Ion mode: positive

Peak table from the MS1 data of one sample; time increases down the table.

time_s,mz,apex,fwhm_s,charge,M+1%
629,452.242,3.2e1,9,-,-
630,617.242,1.8e1,5,-,-
630,521.260,4.8e1,5,-,-
632,498.307,1.9e1,4,-,-
632,701.335,7.0e1,6,-,-
632,515.321,6.6e1,11,-,-
632,367.649,3.3e1,3,-,-
632,1044.019,1.9e1,7,-,-
632,1210.110,1.4e1,3,-,-
633,336.259,3.9e1,3,-,-
633,706.824,3.6e1,9,-,-
633,366.151,3.4e1,3,-,-
633,262.221,3.3e1,4,-,-
633,286.118,2.2e1,5,-,-
633,1406.648,1.8e1,4,-,-
633,704.329,6.7e1,9,-,-
633,365.646,2.0e1,6,-,-
633,673.295,1.7e1,4,-,-
634,659.370,5.2e1,5,1,49
634,460.266,3.3e1,9,-,-
634,1370.772,1.7e1,4,-,-
634,722.421,3.7e1,8,1,41
634,415.207,2.6e1,5,-,-
634,660.354,1.8e1,7,-,-
635,708.403,3.2e1,7,-,-
635,596.282,2.1e1,3,-,-
635,716.320,1.5e1,5,-,-
635,368.143,3.8e1,7,2,56
636,677.369,3.6e1,9,-,-
637,659.359,5.3e1,7,-,-
637,696.404,4.1e1,4,-,-
637,262.228,2.4e1,6,-,-
637,468.300,3.4e1,10,-,-
638,595.282,5.2e1,9,-,-
638,577.270,3.3e1,9,-,-
638,309.203,2.1e1,5,-,-
638,716.335,1.6e1,6,-,-
638,113.017,1.5e1,6,-,-
639,141.961,4.5e1,6,-,-
639,468.311,3.5e1,6,-,-
639,154.990,1.8e1,5,-,-
640,705.340,5.0e1,3,-,-
640,659.356,3.7e1,4,-,-
640,158.001,2.1e1,6,-,-
641,492.269,2.7e1,13,-,-
642,158.961,6.9e1,4,-,-
644,141.001,1.6e1,7,-,-
645,141.965,5.1e1,3,-,-
646,115.965,2.6e1,16,-,-
646,520.291,6.9e1,3,-,-
647,130.965,3.2e1,13,-,-
647,158.005,2.3e1,8,-,-
647,184.982,2.3e1,4,-,-
649,154.996,1.7e1,4,-,-
650,128.952,3.3e1,13,-,-
653,139.990,3.3e1,10,-,-
653,115.967,2.5e1,11,-,-
655,128.956,3.0e1,4,-,-
656,186.962,3.2e1,4,-,-
656,110.018,3.4e1,43,-,-
656,184.992,2.2e1,5,-,-
656,348.137,2.1e1,5,-,-
658,577.271,3.5e1,4,-,-
658,128.953,3.4e1,9,-,-
658,182.981,2.2e1,3,-,-
658,141.963,5.0e1,5,-,-
658,351.151,2.5e1,13,-,-
658,595.291,2.2e1,5,-,-
659,1016.522,2.1e1,7,1,52
660,143.961,3.0e1,8,-,-
661,110.018,3.2e1,36,-,-
661,111.521,2.8e1,39,-,-
661,111.984,1.7e1,9,-,-
662,100.511,3.1e1,5,-,-
662,430.893,2.4e1,4,-,-
662,184.980,2.0e1,4,-,-
662,337.277,1.9e1,4,-,-
663,696.415,3.2e1,5,-,-
664,115.964,2.5e1,8,-,-
664,732.290,1.5e1,4,-,-
664,701.366,3.3e1,4,-,-
664,279.219,1.7e1,8,-,-
664,113.015,1.7e1,3,-,-
665,467.125,1.8e1,2,-,-
665,529.229,1.5e1,5,-,-
666,558.170,4.6e1,5,-,-
666,158.004,2.2e1,9,-,-
667,559.175,3.6e1,8,-,-
667,368.157,1.9e1,4,-,-
667,300.978,1.6e1,7,-,-
667,527.236,4.7e1,11,-,-
667,558.163,4.1e1,7,-,-
667,139.986,3.3e1,11,-,-
667,115.967,2.6e1,5,-,-
668,128.954,2.8e1,14,-,-
668,697.419,1.4e1,6,-,-
669,186.956,2.0e1,5,-,-
669,983.529,2.3e1,3,-,-
670,467.110,1.9e1,4,-,-
670,182.972,1.6e1,3,-,-
670,982.539,4.4e1,8,-,-
670,701.372,2.7e1,6,-,-
670,471.149,2.1e1,5,-,-
671,955.549,1.4e1,5,-,-
672,412.210,4.4e1,3,-,-
672,1024.587,3.5e1,2,-,-
673,452.240,6.8e1,4,-,-
673,469.235,4.3e1,3,-,-
673,288.626,2.2e1,3,-,-
674,480.296,6.1e1,13,-,-
674,139.992,3.0e1,5,-,-
674,184.986,2.8e1,4,-,-
674,287.628,2.7e1,4,-,-
674,111.522,1.8e1,4,-,-
675,633.194,7.7e1,3,-,-
675,130.969,2.1e1,4,-,-
675,601.256,4.8e1,4,-,-
675,636.205,3.1e1,4,-,-
676,453.251,2.1e1,9,-,-
676,502.313,1.6e1,7,-,-
677,637.199,4.9e1,9,-,-
677,596.306,3.9e1,5,1,39
677,542.323,3.6e1,7,-,-
677,240.102,2.6e1,8,-,-
677,287.127,1.7e1,5,-,-
677,154.992,1.5e1,4,-,-
677,562.387,1.5e1,3,-,-
678,498.303,5.5e1,5,-,-
678,1051.617,5.2e1,8,-,-
678,141.965,4.0e1,5,-,-
678,113.965,3.7e1,10,-,-
678,533.358,3.2e1,7,-,-
678,130.965,2.2e1,3,-,-
678,279.228,2.0e1,2,-,-
678,533.344,3.5e1,14,-,-
678,243.218,2.7e1,6,-,-
678,1149.508,2.4e1,6,-,-
678,184.988,2.3e1,2,-,-
678,554.275,1.7e1,5,-,-
678,291.199,1.5e1,5,-,-
679,538.299,6.7e1,5,-,-
679,568.236,5.0e1,5,-,-
679,581.278,4.8e1,7,1,38
679,571.247,3.2e1,5,-,-
679,515.307,2.4e1,5,-,-
679,617.233,2.3e1,7,-,-
679,287.630,2.3e1,7,-,-
679,561.381,4.8e1,8,-,-
679,636.216,3.9e1,4,-,-
679,577.221,1.8e1,7,-,-
680,632.195,6.8e1,8,-,-
680,601.264,3.9e1,4,-,-
680,545.780,3.3e1,6,-,-
680,483.326,2.2e1,4,-,-
680,1152.500,1.6e1,8,-,-
680,263.240,2.6e1,5,-,-
680,619.255,2.5e1,5,-,-
680,262.223,2.5e1,6,-,-
680,696.415,2.2e1,5,-,-
680,1053.625,2.0e1,3,-,-
680,113.016,1.6e1,6,-,-
681,498.315,5.7e1,14,-,-
681,355.284,4.2e1,5,-,-
681,412.208,3.4e1,4,-,-
681,440.270,3.0e1,6,-,-
681,571.238,2.9e1,6,-,-
681,482.322,6.6e1,13,-,-
681,100.509,3.0e1,27,-,-
681,636.210,2.6e1,4,-,-
681,574.237,2.0e1,4,-,-
682,110.021,2.1e1,5,-,-
682,546.776,1.9e1,5,-,-
682,596.304,4.6e1,4,-,-
682,139.985,2.6e1,5,-,-
682,286.123,1.8e1,5,-,-
682,500.281,1.6e1,2,-,-
682,184.074,1.5e1,3,-,-
683,158.007,2.0e1,5,-,-
684,569.237,3.4e1,10,-,-
684,262.229,2.2e1,5,-,-
684,139.988,3.5e1,19,-,-
686,488.249,3.4e1,5,-,-
686,259.208,2.1e1,4,-,-
686,293.212,1.9e1,7,-,-
686,461.283,1.7e1,7,-,-
686,538.304,6.5e1,9,-,-
686,460.272,5.2e1,5,-,-
686,115.966,2.0e1,6,-,-
686,112.519,1.7e1,13,-,-
687,470.235,2.6e1,5,-,-
687,337.273,5.5e1,5,-,-
687,460.286,3.9e1,8,-,-
687,561.375,3.9e1,4,-,-
687,553.275,3.4e1,9,-,-
687,505.263,2.7e1,5,-,-
687,984.560,2.4e1,5,-,-
687,560.179,1.7e1,6,-,-
687,559.162,1.5e1,5,-,-
688,507.266,3.9e1,5,-,-
688,275.205,2.8e1,7,-,-
